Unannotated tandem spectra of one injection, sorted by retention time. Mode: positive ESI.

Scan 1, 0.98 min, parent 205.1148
115.0543	100
117.0559	86
118.0648	152
132.0801	96
142.0673	66
143.0715	95
144.0804	153
146.0602	320
188.0706	999
189.0738	127

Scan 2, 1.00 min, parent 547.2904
105.0314	117
118.0615	104
130.0666	153
144.0792	197
146.0614	377
188.0696	999
189.0729	216
205.0963	972
206.0993	177
337.1037	246

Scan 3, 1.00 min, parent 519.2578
118.0651	128
144.0796	152
146.0605	395
147.0647	91
159.0918	191
188.0686	687
189.0704	88
205.0971	999
206.0998	101
365.1687	71

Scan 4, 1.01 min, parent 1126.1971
124.9889	100
146.0615	271
159.0883	130
188.0705	999
189.0745	134
205.0972	769
206.1034	134
677.9825	97
922.0101	743
923.0117	104

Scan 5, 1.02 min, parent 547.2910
118.0650	174
132.0800	99
143.0735	99
144.0812	136
146.0601	416
188.0709	633
189.0742	170
205.0971	999
206.0992	239
337.1046	135

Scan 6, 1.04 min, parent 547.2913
118.0646	79
132.0768	42
144.0787	91
146.0606	284
188.0705	467
189.0739	140
205.0978	999
206.1007	198
337.1033	111
365.1325	48

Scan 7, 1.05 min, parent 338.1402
118.0669	237
120.0923	212
121.0413	347
146.0613	330
188.0694	999
200.0729	212
205.0968	415
270.0240	229
295.9783	229
321.1057	339

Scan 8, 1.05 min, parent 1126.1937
118.0675	103
144.0795	75
146.0577	150
159.0908	103
188.0710	999
189.0739	120
205.0968	884
206.0984	82
922.0092	404
923.0233	127

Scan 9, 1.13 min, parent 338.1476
144.0917	360
150.0743	306
166.0875	306
188.0731	999
205.0966	746
206.0984	546
271.1132	306
295.1353	306
312.7087	360
320.0430	333

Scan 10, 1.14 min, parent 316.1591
105.0334	396
149.0589	999
150.0657	124
157.0822	133
159.0784	49
160.0780	71
169.1195	49
183.0959	68
279.1530	54
293.1190	51

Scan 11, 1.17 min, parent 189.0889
115.0536	146
116.0588	69
117.0581	85
118.0647	158
142.0648	79
143.0718	79
144.0808	277
146.0596	999
147.0631	113
170.0582	105

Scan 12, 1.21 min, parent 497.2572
105.0285	88
146.0592	81
187.8961	103
299.0099	84
310.9569	88
337.1056	999
338.1087	309
365.1391	323
401.1779	95
463.2542	84

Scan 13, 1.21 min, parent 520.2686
118.0645	180
146.0609	328
147.0621	115
159.0900	180
188.0710	959
189.0740	190
205.0975	999
206.0972	206
337.1028	121
365.1407	118

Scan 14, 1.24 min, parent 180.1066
118.0444	260
137.0565	395
141.9545	354
143.1059	801
149.0458	281
163.1159	323
165.0884	427
166.0337	281
171.0820	999
173.0907	281

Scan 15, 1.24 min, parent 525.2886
207.1053	63
214.0436	89
297.1220	68
331.1388	74
337.1062	113
342.0925	87
357.1476	76
365.1350	999
366.1379	247
367.1397	100

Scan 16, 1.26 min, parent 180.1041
103.0563	227
108.9967	197
125.0960	204
141.9546	462
143.1069	999
146.9391	197
159.9689	265
165.0335	250
167.0694	235
171.0864	363

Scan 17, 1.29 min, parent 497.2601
105.0355	52
126.0559	54
228.1010	65
267.1307	57
337.1047	999
338.1053	254
339.1144	60
365.1310	226
393.9706	54
417.1223	54

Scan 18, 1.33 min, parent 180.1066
107.0872	500
118.0451	999
123.0406	480
137.0565	739
141.9587	899
143.1031	919
149.0603	539
159.9673	739
159.9975	519
171.0802	999

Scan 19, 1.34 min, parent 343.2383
105.0342	365
155.8599	45
163.0756	999
164.0789	232
173.1220	38
181.0401	38
181.0867	75
183.0985	773
184.1065	140
236.0666	39

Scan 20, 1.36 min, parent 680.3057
105.0314	53
163.0751	76
325.1241	49
337.1043	589
338.1131	82
339.1080	59
365.1348	999
366.1377	435
367.1426	51
368.1457	87

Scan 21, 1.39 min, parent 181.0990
113.9644	999
123.0803	590
127.0557	394
133.0547	394
136.0598	409
141.0890	378
150.0596	409
151.0721	378
161.0529	530
171.0842	605

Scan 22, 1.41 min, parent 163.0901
105.0337	999
106.0361	105
107.0378	73
118.0475	70
119.0531	70
131.0352	84
138.9915	70
139.0303	73
139.9817	119
146.9970	73

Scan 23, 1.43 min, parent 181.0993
115.0268	616
133.0548	574
138.9975	552
147.0766	510
151.0721	574
158.9731	574
162.0790	510
168.0869	574
171.0855	999
179.0314	552

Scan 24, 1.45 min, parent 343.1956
105.0333	470
163.0750	999
164.0779	299
183.0988	463
184.1011	54
266.1632	42
267.0592	38
280.1038	40
300.1143	56
318.2315	44

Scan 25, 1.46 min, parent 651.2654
259.0847	56
337.1050	999
338.1076	173
339.1114	163
339.1459	54
341.1553	58
365.1351	63
418.0406	56
439.5085	54
590.9454	58

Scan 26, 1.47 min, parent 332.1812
105.0333	258
149.0592	999
150.0619	124
151.0891	57
152.0634	51
155.0394	55
173.0880	51
201.0886	75
253.0242	49
254.0657	49

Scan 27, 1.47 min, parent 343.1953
105.0340	507
106.0354	96
163.0753	999
164.0796	221
182.0849	42
183.0994	204
195.0707	40
219.0846	40
262.1048	76
335.1885	51

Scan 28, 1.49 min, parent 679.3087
150.0011	51
157.0611	53
167.0547	53
264.1172	67
337.1054	427
338.1079	160
365.1357	999
366.1420	218
367.1381	69
534.1730	53

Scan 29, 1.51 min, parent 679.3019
251.1805	44
254.0180	44
256.9480	44
337.1038	511
338.1039	66
365.1346	999
366.1376	268
367.1436	74
561.4866	42
641.3414	42

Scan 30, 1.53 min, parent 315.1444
105.0340	358
116.0739	68
149.0605	999
150.0623	100
201.1147	52
217.0938	74
229.0718	59
270.0957	61
273.0708	57
295.0835	61

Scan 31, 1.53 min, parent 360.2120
95.0508	49
105.0340	543
162.0788	51
163.0754	999
164.0801	190
199.0598	57
227.1740	51
278.0676	53
282.0903	55
331.2143	61

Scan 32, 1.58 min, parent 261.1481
132.1025	999
143.1043	255
166.0797	158
177.0233	186
196.1162	200
198.1113	269
215.0584	227
231.0774	172
244.1197	248
259.1182	186

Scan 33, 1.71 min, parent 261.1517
105.0327	729
113.0585	675
150.0596	756
156.9963	702
185.0587	999
214.0813	675
220.0862	864
222.0017	675
242.0763	648
255.1443	675

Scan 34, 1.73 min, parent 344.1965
103.0239	39
105.0332	337
106.0364	64
132.1069	35
163.0758	999
164.0773	152
229.9936	38
261.0950	35
281.0428	33
288.0655	33

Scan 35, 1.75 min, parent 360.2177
96.9980	59
105.0336	408
145.0484	59
156.0435	63
163.0753	999
164.0773	104
279.0862	59
315.0859	61
327.1289	59
355.1846	68

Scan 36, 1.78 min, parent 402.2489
105.0355	186
110.0714	476
209.1403	688
237.1350	999
238.1375	128
255.1421	99
265.1568	250
318.1604	84
383.2474	90
399.3091	212

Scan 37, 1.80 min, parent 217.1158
115.0544	119
117.0701	106
126.0447	88
128.0551	93
132.0822	62
143.0730	173
144.0809	999
145.0839	170
183.1018	101
215.0902	85

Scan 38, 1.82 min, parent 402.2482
95.0602	232
110.0715	527
138.0646	172
144.0859	111
195.0817	93
209.1389	650
210.1441	90
237.1341	999
238.1373	223
243.0905	90

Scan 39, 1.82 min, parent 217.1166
115.0583	85
120.0552	61
127.0555	99
143.0701	102
144.0805	999
145.0837	120
155.1033	97
171.0864	92
183.1020	109
194.1221	64

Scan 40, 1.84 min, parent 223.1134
95.0692	650
104.0536	675
137.0587	699
159.9702	725
174.0754	725
178.0802	624
186.9187	675
195.1095	725
207.1043	999
208.0302	624

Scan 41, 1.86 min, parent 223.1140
99.9197	520
105.0325	624
126.0693	583
129.0964	520
141.8174	583
179.0708	520
184.0701	541
213.0556	520
221.0773	999
221.1730	583

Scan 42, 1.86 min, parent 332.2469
105.0336	263
121.0265	68
129.1032	108
149.0592	999
150.0644	202
151.0695	66
199.1775	313
227.1759	181
259.0878	66
295.2227	74

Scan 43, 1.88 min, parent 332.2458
105.0324	231
106.0351	66
146.0608	88
149.0586	999
150.0625	163
199.1791	323
219.1298	88
227.1759	188
233.0886	58
305.6956	62

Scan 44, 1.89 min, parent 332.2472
105.0330	156
149.0596	999
150.0636	93
189.9263	46
199.1809	347
201.1217	51
219.1334	83
220.1402	41
227.1731	275
228.1760	67

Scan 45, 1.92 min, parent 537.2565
110.0724	83
225.1048	89
231.0683	78
291.0868	83
337.1046	999
338.1108	302
339.1074	94
365.1309	116
497.2551	86
535.2902	92

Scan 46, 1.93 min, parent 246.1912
129.0874	152
155.0691	172
177.0470	147
181.0882	137
187.0964	999
188.1014	243
198.1288	132
204.1174	132
223.9730	132
242.1258	137

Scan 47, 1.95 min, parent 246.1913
85.0304	63
116.0696	61
144.1022	89
186.9568	63
187.0962	999
188.0989	243
201.7976	66
211.0989	68
214.1539	66
241.1862	68

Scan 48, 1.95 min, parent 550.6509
227.1141	597
309.1465	561
337.1010	999
375.7029	572
404.2049	633
422.7092	548
451.2300	719
494.7372	524
544.9258	536
548.7513	548

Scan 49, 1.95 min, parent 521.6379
129.1025	627
172.0667	421
226.1547	999
404.1947	627
404.7053	402
407.2030	431
457.9011	539
472.2340	412
515.9193	558
516.2545	705

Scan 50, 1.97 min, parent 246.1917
93.0619	47
129.1033	157
132.1046	121
175.1183	47
187.0969	999
188.1001	208
192.0390	47
201.1146	51
217.0527	47
228.1347	49

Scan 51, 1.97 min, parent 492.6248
291.0866	999
366.1595	582
408.2108	519
422.2060	904
422.7093	944
451.2356	425
486.5722	661
486.9103	519
487.2436	708
489.2766	920

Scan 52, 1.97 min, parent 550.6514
194.1248	434
209.1040	421
227.1147	487
328.1206	487
335.1736	408
338.1089	487
365.1306	999
422.2082	842
544.9316	566
545.2604	618

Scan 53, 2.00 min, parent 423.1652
123.0434	182
139.0387	248
147.0441	109
165.0530	248
189.0503	129
223.0938	347
225.1084	413
265.0095	142
291.0872	999
292.0900	149

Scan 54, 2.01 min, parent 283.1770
97.1019	614
127.0758	589
144.0994	614
150.0352	640
167.1395	999
187.1658	589
190.1043	666
213.1833	717
247.1259	640
265.2492	614

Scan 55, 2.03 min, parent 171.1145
95.0499	104
109.0285	201
111.0088	162
111.0439	206
125.0598	109
126.0298	257
141.0560	723
142.0577	223
152.1075	177
169.0494	999

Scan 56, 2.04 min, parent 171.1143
95.0493	125
109.0284	194
109.0679	155
110.0317	110
123.0785	152
125.0566	102
126.0318	172
141.0545	999
151.0745	102
169.0491	867

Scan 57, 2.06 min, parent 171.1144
109.0279	244
111.0082	272
111.0441	277
112.0479	116
113.0606	111
126.0309	198
138.0404	111
141.0536	999
151.0377	157
169.0506	813

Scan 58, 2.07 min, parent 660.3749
229.0922	999
233.0430	608
300.0764	630
337.1106	804
357.1774	652
395.2659	652
485.2423	804
519.5245	717
594.5950	977
594.6823	652

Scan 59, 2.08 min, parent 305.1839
94.0411	75
122.0368	87
123.0391	45
137.0597	999
138.0626	133
149.0577	37
206.0877	34
213.0954	35
273.1093	55
289.1617	51

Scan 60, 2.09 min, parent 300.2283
122.0348	81
133.0863	354
137.0592	999
153.0727	88
167.0694	117
177.1128	368
195.1198	92
239.1496	209
283.1746	777
284.1774	235

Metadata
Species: Homo sapiens
Mass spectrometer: maXis
Preparation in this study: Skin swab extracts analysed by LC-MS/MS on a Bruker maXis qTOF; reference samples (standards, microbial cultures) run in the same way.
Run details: material: skin swab
Title: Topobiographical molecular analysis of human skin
